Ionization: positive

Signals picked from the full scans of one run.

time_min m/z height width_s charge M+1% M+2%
14.59 188.982 2.0e1 5 - - -
14.59 479.459 1.2e1 3 - - -
14.60 468.451 5.1e1 3 - - -
14.60 154.969 2.8e1 8 - - -
14.60 637.622 1.2e1 6 - - -
14.61 496.473 5.4e1 6 - - -
14.61 585.487 1.2e1 3 - - -
14.61 661.639 1.1e1 4 - - -
14.62 100.010 3.2e1 8 - - -
14.63 284.912 6.1e1 4 - - -
14.65 522.493 5.2e1 5 - - -
14.65 548.513 5.0e1 3 - - -
14.65 399.276 1.7e1 6 - - -
14.65 187.991 1.2e1 3 - - -
14.65 520.482 5.7e1 3 - - -
14.65 112.520 5.3e1 8 - - -
14.66 143.962 8.2e1 4 - - -
14.66 495.492 2.8e1 5 - - -
14.66 289.898 1.1e1 6 - - -
14.67 670.553 5.5e1 7 - - -
14.67 492.466 4.5e1 6 - - -
14.68 504.440 2.6e1 5 - - -
14.68 551.517 2.3e1 4 - - -
14.68 537.499 2.1e1 4 - - -
14.69 454.447 2.9e1 7 - - -
14.70 139.989 6.8e1 8 - - -
14.70 141.001 5.2e1 6 - - -
14.70 546.516 4.3e1 4 - - -
14.70 658.635 3.0e1 6 - - -
14.70 511.488 2.2e1 4 - - -
14.70 561.465 1.7e1 5 - - -
14.70 188.969 1.3e1 5 - - -
14.71 100.511 8.7e1 12 - - -
14.71 634.598 3.0e1 5 - - -
14.71 494.792 1.6e1 4 - - -
14.72 142.994 2.9e1 4 - - -
14.75 113.014 5.4e1 4 - - -
14.75 554.562 4.6e1 7 - - -
14.75 608.621 4.3e1 6 - - -
14.76 577.531 2.2e1 2 - - -
14.76 576.540 4.9e1 6 - - -
14.76 618.591 4.6e1 6 - - -
14.76 113.962 1.6e1 4 - - -
14.77 146.984 1.1e1 4 - - -
14.78 100.013 2.9e1 5 - - -
14.79 731.440 6.2e1 5 - - -
14.79 610.609 3.5e1 5 - - -
14.79 544.474 3.2e1 4 - - -
14.79 493.459 2.4e1 3 - - -
14.80 141.961 8.1e1 4 - - -
14.81 552.545 6.3e1 7 - - -
14.81 286.899 2.7e1 3 - - -
14.81 241.889 6.0e1 8 - - -
14.81 588.542 4.3e1 5 - - -
14.81 577.526 1.5e1 4 - - -
14.83 548.503 6.2e1 3 - - -
14.83 482.477 6.0e1 4 - - -
14.85 604.597 5.9e1 3 - - -
14.85 546.514 5.6e1 7 - - -
14.85 113.969 2.1e1 6 - - -
14.85 657.641 1.2e1 6 - - -
14.86 139.985 6.3e1 3 - - -
14.86 492.466 5.4e1 4 - - -
14.86 158.963 2.4e1 4 - - -
14.87 524.517 7.2e1 6 - - -
14.87 606.603 6.6e1 6 - - -
14.87 560.522 5.3e1 5 - - -
14.87 532.468 4.7e1 6 - - -
14.87 188.972 2.7e1 5 - - -
14.87 534.491 6.1e1 3 - - -
14.87 466.421 3.4e1 5 - - -
14.87 616.550 2.5e1 4 - - -
14.87 643.565 1.3e1 6 - - -
14.88 580.585 8.0e1 6 - - -
14.88 224.988 3.8e1 6 - - -
14.88 512.548 3.3e1 6 - - -
14.88 572.575 2.4e1 5 - - -
14.89 610.591 3.5e1 6 - - -
14.89 183.983 2.4e1 5 - - -
14.89 666.639 1.7e1 4 - - -
14.90 484.469 4.2e1 5 - - -
14.90 100.013 3.9e1 4 - - -
14.90 611.629 2.5e1 4 - - -
14.90 442.453 1.6e1 4 - - -
14.90 743.608 1.3e1 4 - - -
14.91 452.412 2.1e1 5 - - -
14.92 508.489 8.1e1 8 - - -
14.92 566.565 7.2e1 9 - - -
14.92 560.510 6.1e1 4 - - -
14.92 144.982 5.9e1 7 - - -
14.92 595.587 3.9e1 4 - - -
14.92 496.486 7.6e1 5 - - -
14.92 676.689 3.0e1 4 - - -
14.92 545.465 2.3e1 4 - - -
14.92 619.658 1.6e1 6 - - -
14.93 510.503 8.8e1 8 - - -
14.93 183.948 1.7e1 4 - - -
14.94 158.971 3.9e1 7 - - -
14.94 185.983 2.6e1 4 - - -
14.94 354.937 2.1e1 4 - - -
